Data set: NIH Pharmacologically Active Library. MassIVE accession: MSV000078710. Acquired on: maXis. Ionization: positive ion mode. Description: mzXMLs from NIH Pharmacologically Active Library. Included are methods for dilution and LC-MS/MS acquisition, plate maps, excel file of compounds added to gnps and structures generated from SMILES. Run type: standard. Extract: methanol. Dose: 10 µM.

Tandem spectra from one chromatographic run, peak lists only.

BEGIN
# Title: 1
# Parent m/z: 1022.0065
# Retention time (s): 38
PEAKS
951.297|105
946.018|128
945.002|398
944.960|323
944.329|165
944.091|128
943.986|1000
934.745|286
924.531|195
889.952|203
809.206|331
803.537|173
578.682|180
133.985|233
END

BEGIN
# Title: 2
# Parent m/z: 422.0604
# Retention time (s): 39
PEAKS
374.055|500
373.053|1000
372.051|613
371.044|974
369.032|566
342.031|366
336.074|382
335.064|695
334.059|534
333.051|537
317.033|466
315.014|490
306.052|382
305.048|450
303.035|642
301.021|405
113.106|450
96.080|424
END

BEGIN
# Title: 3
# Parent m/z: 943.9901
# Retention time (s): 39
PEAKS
943.983|1000
744.193|84
742.869|107
742.630|252
690.639|305
674.622|275
663.645|115
619.934|252
613.760|168
501.725|237
497.779|198
465.889|351
373.811|92
260.066|382
251.172|237
234.028|206
229.046|160
132.983|336
END

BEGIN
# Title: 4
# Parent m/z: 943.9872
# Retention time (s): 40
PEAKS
943.988|1000
874.966|435
786.596|176
757.622|194
724.694|269
713.135|306
551.844|139
545.918|417
509.257|361
495.995|435
442.488|278
425.382|500
423.049|241
374.174|185
362.826|250
276.142|287
141.077|130
138.905|380
END

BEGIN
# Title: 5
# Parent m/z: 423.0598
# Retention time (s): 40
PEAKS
375.066|706
374.053|542
371.048|1000
370.040|411
369.027|566
343.028|395
335.068|450
334.062|349
309.069|411
308.048|395
306.050|644
304.030|558
303.038|434
271.117|372
227.869|388
159.083|395
113.102|589
109.082|395
END

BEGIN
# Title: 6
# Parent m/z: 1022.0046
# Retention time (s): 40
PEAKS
945.978|247
944.999|424
943.997|1000
943.690|203
879.913|196
798.649|215
791.964|272
761.654|184
753.202|196
738.822|228
637.949|215
526.976|247
524.484|266
487.793|279
321.927|247
249.928|177
132.983|253
100.999|203
END

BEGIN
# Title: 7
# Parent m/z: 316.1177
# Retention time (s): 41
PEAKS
316.119|565
285.074|377
262.051|517
260.055|1000
235.058|377
200.857|508
197.079|320
167.926|394
162.983|336
160.076|353
155.017|361
154.025|467
153.122|361
135.828|344
135.119|328
131.009|426
126.007|336
98.951|385
END

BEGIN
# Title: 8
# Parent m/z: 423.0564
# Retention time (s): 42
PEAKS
376.831|412
375.036|392
373.063|412
372.069|516
371.052|587
362.079|392
355.185|557
339.847|557
336.078|412
321.063|1000
313.205|546
306.091|402
296.871|412
290.045|464
276.022|412
220.003|433
205.958|516
113.110|536
END

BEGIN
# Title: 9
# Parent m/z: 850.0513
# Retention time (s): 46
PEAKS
809.033|309
807.995|1000
761.088|200
760.709|166
696.017|131
675.988|240
666.669|131
659.663|234
614.160|114
610.835|109
588.744|189
563.983|137
535.766|149
530.472|229
450.855|217
425.037|240
253.084|234
175.986|194
END

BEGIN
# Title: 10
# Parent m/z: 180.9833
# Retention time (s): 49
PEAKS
141.962|330
131.005|606
128.937|383
118.943|372
105.038|372
102.999|606
101.004|1000
100.927|309
END

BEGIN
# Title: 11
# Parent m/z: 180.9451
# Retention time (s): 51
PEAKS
168.923|344
118.961|183
102.090|484
101.001|452
100.931|667
97.970|1000
87.047|527
END

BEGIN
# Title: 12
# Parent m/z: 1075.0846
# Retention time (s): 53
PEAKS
996.006|350
945.989|205
917.549|239
908.090|222
836.780|308
817.005|171
796.675|333
670.812|342
518.583|239
516.134|231
500.798|282
455.112|222
364.822|256
258.867|333
157.091|291
156.099|248
155.099|239
154.095|1000
END

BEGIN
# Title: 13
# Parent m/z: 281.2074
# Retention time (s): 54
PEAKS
150.028|570
149.022|1000
124.959|495
115.051|430
END

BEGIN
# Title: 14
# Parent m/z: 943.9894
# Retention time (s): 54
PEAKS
943.990|1000
938.060|178
847.982|244
820.765|172
780.739|144
775.021|139
737.367|161
734.149|206
726.034|222
703.060|150
695.192|133
692.073|211
689.003|139
673.103|139
664.707|167
547.895|189
433.283|222
353.900|172
END

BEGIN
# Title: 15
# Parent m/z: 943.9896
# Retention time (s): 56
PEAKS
943.997|1000
903.526|232
902.115|322
829.995|277
784.074|339
760.616|259
747.678|277
733.939|295
624.771|295
581.661|277
576.760|277
566.752|268
530.770|232
527.483|268
478.836|303
374.008|357
139.013|500
114.126|303
END

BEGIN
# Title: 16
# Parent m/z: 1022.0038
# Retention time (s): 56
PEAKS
949.397|177
945.008|130
944.087|130
943.985|1000
939.219|135
908.631|120
857.060|104
855.220|151
838.071|182
761.692|120
728.106|120
711.822|203
683.190|250
564.725|172
544.235|193
489.848|115
107.032|234
101.001|214
END

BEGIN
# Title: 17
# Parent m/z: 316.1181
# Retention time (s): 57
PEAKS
316.116|622
294.025|396
275.091|324
260.062|522
217.031|315
216.012|423
163.112|387
154.015|1000
149.112|406
141.021|360
138.999|351
127.010|369
123.086|549
116.003|369
109.061|369
107.046|378
105.068|378
105.027|333
END

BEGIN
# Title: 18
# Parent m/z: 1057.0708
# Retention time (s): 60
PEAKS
1039.938|351
1027.899|266
955.158|128
951.544|106
945.959|117
945.018|309
944.949|309
943.997|1000
835.008|521
797.642|404
696.836|330
574.926|298
472.533|372
139.050|489
136.061|532
END

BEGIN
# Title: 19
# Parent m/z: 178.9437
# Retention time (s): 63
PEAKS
176.990|129
158.907|323
145.971|462
140.958|505
131.968|570
121.074|398
120.936|516
110.101|505
101.031|441
101.002|1000
END

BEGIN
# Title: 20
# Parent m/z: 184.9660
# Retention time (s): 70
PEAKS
156.973|394
152.957|447
149.961|386
146.915|386
140.979|356
133.973|477
123.004|417
122.967|402
120.950|1000
118.969|364
116.968|576
115.967|432
115.030|364
106.968|379
98.961|765
97.970|364
89.940|379
88.950|508
END

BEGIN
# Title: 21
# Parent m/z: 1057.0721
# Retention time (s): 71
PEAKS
945.005|230
944.967|407
944.075|237
943.988|496
943.573|222
901.983|215
879.960|193
805.611|326
759.847|326
707.998|185
652.860|193
628.832|215
599.451|178
524.848|333
510.713|326
321.934|296
178.104|237
136.072|1000
END

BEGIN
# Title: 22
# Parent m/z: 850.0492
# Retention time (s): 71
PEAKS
812.830|284
808.178|421
808.006|1000
699.013|442
677.972|295
676.050|368
664.584|326
653.730|253
645.643|379
550.788|316
524.958|358
475.267|389
461.979|316
432.960|284
395.922|368
379.657|526
305.263|579
217.058|411
END

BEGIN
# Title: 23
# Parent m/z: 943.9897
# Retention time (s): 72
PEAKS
943.985|1000
941.929|248
913.545|248
800.979|240
787.812|200
771.700|272
735.600|216
626.881|344
613.745|424
562.688|288
493.175|360
420.874|376
411.276|288
406.884|248
381.462|192
377.461|272
318.323|256
107.962|280
END

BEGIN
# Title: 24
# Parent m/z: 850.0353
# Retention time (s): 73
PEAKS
831.291|156
810.006|333
809.015|469
808.958|302
808.015|1000
807.951|312
689.039|188
675.968|427
584.958|406
563.973|323
562.759|583
523.964|438
506.829|542
474.958|333
449.964|271
273.907|125
232.046|333
190.887|333
END

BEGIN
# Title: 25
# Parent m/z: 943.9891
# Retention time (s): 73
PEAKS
944.001|1000
936.184|164
865.190|275
830.999|148
795.008|116
701.868|190
690.347|196
657.956|196
648.742|217
498.560|101
492.751|164
481.007|228
461.782|111
404.815|254
261.043|164
END

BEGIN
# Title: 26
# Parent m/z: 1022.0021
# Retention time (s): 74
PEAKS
957.793|244
947.288|235
946.976|277
944.992|227
943.991|1000
943.860|210
941.783|84
941.740|210
919.861|160
875.531|177
767.603|319
741.822|244
725.074|168
566.988|277
565.833|202
282.267|487
277.164|361
END

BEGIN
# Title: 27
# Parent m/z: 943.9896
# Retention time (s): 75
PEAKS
943.987|1000
922.023|197
820.651|180
799.859|174
745.921|185
729.137|242
699.766|174
648.763|169
647.759|225
646.716|225
640.687|169
592.686|219
462.891|163
385.188|214
346.365|247
329.253|174
226.948|163
107.967|219
END

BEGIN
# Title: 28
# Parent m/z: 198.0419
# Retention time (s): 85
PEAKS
174.972|439
168.078|330
156.971|1000
156.963|1000
151.109|264
138.973|363
138.947|297
132.900|385
120.958|527
END

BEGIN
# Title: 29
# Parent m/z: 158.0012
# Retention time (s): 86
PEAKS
135.036|500
128.931|420
124.002|280
117.054|260
116.974|490
116.929|430
115.969|1000
106.991|400
101.003|460
97.954|450
END

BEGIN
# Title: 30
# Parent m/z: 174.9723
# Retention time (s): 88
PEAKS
174.972|1000
156.962|620
154.905|430
139.965|630
139.833|180
138.950|320
136.948|440
133.980|540
129.059|220
120.944|320
116.972|410
END

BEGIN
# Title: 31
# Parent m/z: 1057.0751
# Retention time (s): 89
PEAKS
949.199|88
945.174|82
945.043|188
944.974|209
944.171|90
943.997|1000
904.147|155
890.630|90
841.202|103
817.654|95
765.332|139
756.684|80
750.155|119
742.450|82
720.375|85
497.973|129
327.003|90
136.070|667
END

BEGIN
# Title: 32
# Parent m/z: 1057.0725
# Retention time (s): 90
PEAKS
1039.956|146
954.517|133
945.013|223
944.956|288
943.987|884
942.539|120
910.713|137
876.520|176
792.596|185
789.998|155
779.054|133
778.632|82
713.601|124
666.704|180
583.755|210
155.094|120
137.077|219
136.069|1000
END

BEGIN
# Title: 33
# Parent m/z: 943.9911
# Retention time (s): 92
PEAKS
943.993|1000
882.021|121
840.689|125
829.106|156
746.894|116
738.216|254
659.177|205
592.730|188
582.775|125
552.763|134
508.772|192
498.498|174
366.307|170
364.997|121
362.970|138
329.239|170
307.210|130
126.025|228
END

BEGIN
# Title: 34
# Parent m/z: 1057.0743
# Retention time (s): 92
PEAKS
975.814|160
945.000|742
943.985|1000
943.231|191
927.155|165
838.105|217
836.965|196
831.067|237
796.676|191
796.013|165
769.672|217
750.685|196
739.065|160
668.119|191
417.150|196
137.081|191
136.071|649
103.983|217
END

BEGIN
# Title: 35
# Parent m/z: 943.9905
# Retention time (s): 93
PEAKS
943.990|1000
902.982|192
902.061|203
779.677|237
760.467|209
713.544|249
698.782|311
681.038|181
677.982|186
673.718|209
672.649|192
632.751|169
609.291|260
504.856|226
451.400|271
387.931|175
241.025|209
166.108|266
END

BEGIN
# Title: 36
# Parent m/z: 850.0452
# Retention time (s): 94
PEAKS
813.165|132
809.012|151
808.020|1000
807.833|151
800.923|117
788.025|156
676.961|156
675.998|151
635.975|93
568.753|224
544.904|54
539.070|171
533.782|190
524.087|268
490.452|132
460.995|176
397.758|234
348.971|171
END

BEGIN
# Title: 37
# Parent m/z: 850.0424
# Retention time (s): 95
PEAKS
808.500|274
807.995|1000
796.563|283
793.354|245
675.982|349
655.941|292
653.990|321
642.244|368
635.734|434
570.867|519
544.788|377
523.918|264
501.008|255
442.291|415
431.955|387
378.204|406
367.821|283
188.896|377
END

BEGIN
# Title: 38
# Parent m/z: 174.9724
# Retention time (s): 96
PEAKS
156.957|1000
140.958|457
106.992|815
END

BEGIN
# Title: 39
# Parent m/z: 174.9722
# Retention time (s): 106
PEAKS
174.973|340
156.957|1000
155.978|371
138.949|247
120.945|392
97.956|516
END

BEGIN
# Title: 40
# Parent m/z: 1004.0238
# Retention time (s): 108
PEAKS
945.610|271
945.042|428
945.004|443
944.010|1000
923.033|314
872.706|286
824.710|414
763.313|643
729.626|314
661.724|371
652.662|571
379.920|529
END

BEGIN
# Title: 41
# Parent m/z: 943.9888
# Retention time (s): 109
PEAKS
943.995|1000
849.368|167
829.577|285
777.623|204
678.298|247
612.681|156
575.198|204
564.697|183
468.518|220
451.485|242
409.385|177
405.893|172
386.478|242
351.284|188
345.925|210
156.946|188
135.006|177
107.963|204
END

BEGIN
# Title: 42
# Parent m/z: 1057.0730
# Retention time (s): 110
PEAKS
947.006|243
945.935|183
945.053|302
944.996|343
943.999|1000
943.640|237
809.955|320
801.199|195
780.028|254
755.191|272
659.080|213
587.744|314
558.833|325
321.923|284
154.079|231
137.078|438
136.076|521
136.032|219
END

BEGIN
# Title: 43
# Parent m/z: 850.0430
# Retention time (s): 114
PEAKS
809.012|1000
808.009|733
807.906|500
741.909|400
688.878|433
685.554|378
679.299|422
675.976|733
655.992|522
640.651|333
635.970|489
629.741|433
500.794|344
462.839|400
456.834|322
442.827|367
431.948|500
317.943|422
END

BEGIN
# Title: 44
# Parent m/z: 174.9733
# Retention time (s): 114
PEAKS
174.970|344
172.994|412
156.966|286
140.951|361
138.950|1000
END

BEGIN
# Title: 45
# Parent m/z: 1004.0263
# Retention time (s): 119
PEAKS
944.977|345
943.980|1000
941.544|48
908.570|103
883.801|73
810.976|236
778.105|115
674.695|121
644.713|230
617.162|176
601.992|158
536.033|97
528.480|200
512.987|170
458.413|79
439.533|158
END

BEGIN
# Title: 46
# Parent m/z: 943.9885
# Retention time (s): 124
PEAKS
944.000|1000
931.828|167
910.083|155
799.622|232
725.659|232
708.179|310
683.664|280
677.956|232
665.739|149
637.667|196
637.627|173
619.806|196
599.163|220
545.953|274
543.850|155
489.513|286
179.046|250
169.076|310
END

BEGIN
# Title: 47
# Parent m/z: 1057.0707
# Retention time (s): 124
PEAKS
946.016|156
943.982|751
939.634|142
906.862|209
800.895|253
796.659|147
740.657|133
685.419|209
627.784|182
559.746|133
546.024|218
356.064|204
353.424|231
158.967|138
140.071|249
139.010|133
137.077|160
136.074|1000
END

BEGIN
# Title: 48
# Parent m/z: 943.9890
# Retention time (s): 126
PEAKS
943.993|1000
914.309|231
867.674|276
807.516|202
781.874|216
777.650|269
698.650|202
599.923|291
594.466|239
552.883|254
538.238|187
462.766|216
440.823|216
406.868|261
325.206|269
216.996|239
174.939|284
136.069|306
END

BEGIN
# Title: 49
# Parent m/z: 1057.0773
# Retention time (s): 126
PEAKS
945.013|268
944.123|109
943.987|1000
880.692|106
874.771|128
849.466|200
843.704|106
755.940|109
704.745|121
635.969|185
477.817|136
473.923|121
433.499|128
385.989|147
288.914|177
138.080|155
136.073|347
135.001|177
END

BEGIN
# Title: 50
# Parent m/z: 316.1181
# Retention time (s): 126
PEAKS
300.100|500
268.893|735
262.050|296
261.059|673
260.055|1000
244.056|347
230.035|418
197.078|898
156.015|255
154.022|469
149.092|398
147.080|337
146.101|449
141.019|459
119.080|612
114.007|531
106.886|306
105.068|428
END

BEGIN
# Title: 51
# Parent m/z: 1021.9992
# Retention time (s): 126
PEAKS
943.995|1000
932.594|362
922.005|192
920.942|436
882.009|330
844.930|309
827.651|351
804.267|372
770.655|319
741.020|192
681.095|351
618.344|372
613.060|245
593.874|404
549.733|319
363.782|213
352.934|564
108.903|53
END

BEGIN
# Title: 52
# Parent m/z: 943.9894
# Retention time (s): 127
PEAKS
943.987|1000
940.176|141
922.017|145
840.308|112
802.117|158
748.712|174
737.156|170
719.665|137
631.685|141
565.972|212
507.488|282
467.497|216
451.992|158
442.492|187
322.788|112
218.080|158
133.983|129
115.036|237
END

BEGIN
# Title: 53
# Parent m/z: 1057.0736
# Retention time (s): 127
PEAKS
985.538|82
946.075|97
945.021|110
944.984|170
943.996|1000
943.511|110
942.271|76
928.877|85
911.578|91
903.544|88
768.121|154
706.775|66
665.539|101
635.909|116
493.012|116
251.781|101
136.073|447
46.008|126
END

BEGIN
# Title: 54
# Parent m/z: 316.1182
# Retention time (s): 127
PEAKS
278.900|478
268.058|722
262.055|489
260.055|755
218.062|411
217.023|522
208.876|500
197.085|1000
190.058|467
160.908|467
148.105|433
148.088|411
144.001|433
142.028|544
135.079|444
133.063|400
123.079|833
107.048|422
END

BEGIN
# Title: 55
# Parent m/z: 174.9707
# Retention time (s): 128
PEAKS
174.973|495
173.101|355
156.958|1000
147.981|365
138.949|411
130.111|280
116.929|355
114.106|187
114.088|140
105.070|402
END

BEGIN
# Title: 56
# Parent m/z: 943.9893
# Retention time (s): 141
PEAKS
944.003|1000
832.618|213
799.915|310
793.623|161
785.351|271
764.970|148
647.309|465
602.613|135
544.444|168
442.467|374
424.459|426
417.764|200
415.461|361
388.096|219
320.354|200
228.113|148
132.980|303
108.970|297
END

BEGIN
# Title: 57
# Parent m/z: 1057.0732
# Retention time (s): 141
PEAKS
1044.565|128
956.986|182
946.854|257
946.051|123
945.911|219
945.672|150
945.084|246
944.995|348
943.990|1000
942.107|150
919.728|171
718.636|139
683.841|177
667.945|187
599.641|177
590.687|177
137.081|289
136.074|385
END

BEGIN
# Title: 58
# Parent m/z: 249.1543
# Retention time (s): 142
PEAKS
212.923|424
176.938|543
163.074|641
157.950|261
138.097|54
136.072|1000
131.082|391
END

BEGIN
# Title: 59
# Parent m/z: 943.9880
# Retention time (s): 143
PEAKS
943.988|1000
941.503|307
937.440|173
826.896|273
801.639|227
784.978|187
748.969|200
747.994|233
712.009|193
668.676|247
649.737|273
530.780|260
512.884|220
507.911|213
158.957|247
156.939|280
132.162|287
107.965|267
END

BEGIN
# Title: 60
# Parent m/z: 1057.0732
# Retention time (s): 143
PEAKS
944.993|251
943.999|1000
923.040|128
905.706|136
878.503|152
825.752|144
812.564|140
794.706|119
794.470|136
792.625|144
671.422|144
606.646|123
565.402|132
467.781|202
154.094|165
153.179|136
136.071|309
100.913|181
END

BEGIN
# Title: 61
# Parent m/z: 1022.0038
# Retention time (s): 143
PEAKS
1007.998|165
943.997|1000
943.957|461
943.794|253
872.789|275
832.630|341
830.753|253
827.692|176
822.701|154
763.820|330
738.168|505
645.366|341
623.901|297
592.856|286
546.713|286
167.107|461
107.973|319
END

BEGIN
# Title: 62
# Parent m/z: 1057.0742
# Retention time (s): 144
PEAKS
1039.928|158
1025.986|140
985.026|128
946.039|155
944.967|219
944.008|430
943.879|121
943.684|158
883.311|128
881.638|155
781.007|166
771.131|128
736.487|121
658.084|132
138.050|166
136.074|1000
99.872|158
83.058|158
END

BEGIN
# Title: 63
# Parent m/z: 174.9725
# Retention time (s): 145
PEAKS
174.971|420
156.958|1000
148.088|120
140.956|350
138.954|1000
124.975|740
116.976|510
112.111|400
106.966|420
105.027|320
88.999|90
END

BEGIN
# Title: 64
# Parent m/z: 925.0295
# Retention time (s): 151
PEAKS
923.016|307
922.008|1000
791.004|74
789.987|119
677.972|115
657.968|49
565.963|82
545.938|42
453.950|62
342.916|41
247.932|48
END

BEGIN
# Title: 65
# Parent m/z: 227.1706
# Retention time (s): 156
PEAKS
178.921|79
168.923|123
138.966|103
120.951|159
117.069|198
116.955|151
116.067|67
116.024|143
114.089|1000
112.894|163
100.973|175
96.088|194
51.928|71
END

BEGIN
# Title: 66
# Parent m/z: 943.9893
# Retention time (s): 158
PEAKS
943.990|1000
941.513|438
933.548|329
921.926|493
776.451|493
705.289|507
686.138|603
684.996|672
644.824|480
632.821|644
600.703|480
556.694|329
547.867|438
469.815|507
445.772|370
444.987|438
250.173|480
154.087|726
END

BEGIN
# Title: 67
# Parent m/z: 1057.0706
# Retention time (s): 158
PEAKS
948.887|207
945.984|219
944.991|335
943.985|1000
943.285|195
854.660|268
843.415|262
811.650|293
799.616|226
796.827|262
603.795|201
572.642|238
539.134|195
537.112|213
471.404|299
391.097|226
137.074|287
136.070|878
END

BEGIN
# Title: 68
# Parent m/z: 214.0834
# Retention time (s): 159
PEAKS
173.043|323
168.009|331
154.082|293
148.003|218
136.092|323
136.067|1000
132.911|211
END

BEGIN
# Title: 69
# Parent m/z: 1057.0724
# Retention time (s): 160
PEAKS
960.660|214
953.412|161
945.972|182
945.396|208
945.068|167
945.023|484
944.004|1000
881.667|224
854.684|240
824.494|188
806.696|208
785.608|193
754.617|167
743.651|198
707.692|177
324.744|146
136.095|208
136.071|625
END

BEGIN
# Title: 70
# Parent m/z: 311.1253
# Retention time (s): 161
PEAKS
284.153|280
283.088|365
234.075|432
227.059|390
218.865|356
216.047|212
208.091|365
198.044|1000
197.067|271
170.043|356
159.058|508
153.038|347
152.173|110
152.035|373
END

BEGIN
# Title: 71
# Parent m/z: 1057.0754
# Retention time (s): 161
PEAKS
946.001|259
944.983|303
943.988|851
942.137|169
845.660|303
781.173|179
769.021|209
759.622|184
724.828|224
724.758|159
714.592|214
650.767|154
545.020|194
334.817|159
274.091|159
225.114|189
136.071|1000
107.960|313
END

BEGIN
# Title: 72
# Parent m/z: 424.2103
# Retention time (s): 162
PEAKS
373.054|177
315.195|183
283.141|220
267.169|237
234.064|183
229.929|188
224.046|285
218.053|177
217.070|301
216.053|1000
198.041|462
189.981|220
188.056|253
170.050|344
153.019|167
152.035|210
130.050|355
119.043|183
END

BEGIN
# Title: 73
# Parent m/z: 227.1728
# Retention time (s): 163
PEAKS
188.065|116
183.950|116
174.986|101
138.963|78
128.962|104
120.947|78
116.972|63
116.033|78
115.093|139
114.124|43
114.090|1000
97.066|111
96.090|116
END

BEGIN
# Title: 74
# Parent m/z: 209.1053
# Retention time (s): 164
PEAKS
209.107|1000
207.092|145
207.039|126
200.121|33
200.056|130
193.080|145
166.061|178
145.073|167
139.050|167
99.864|156
END
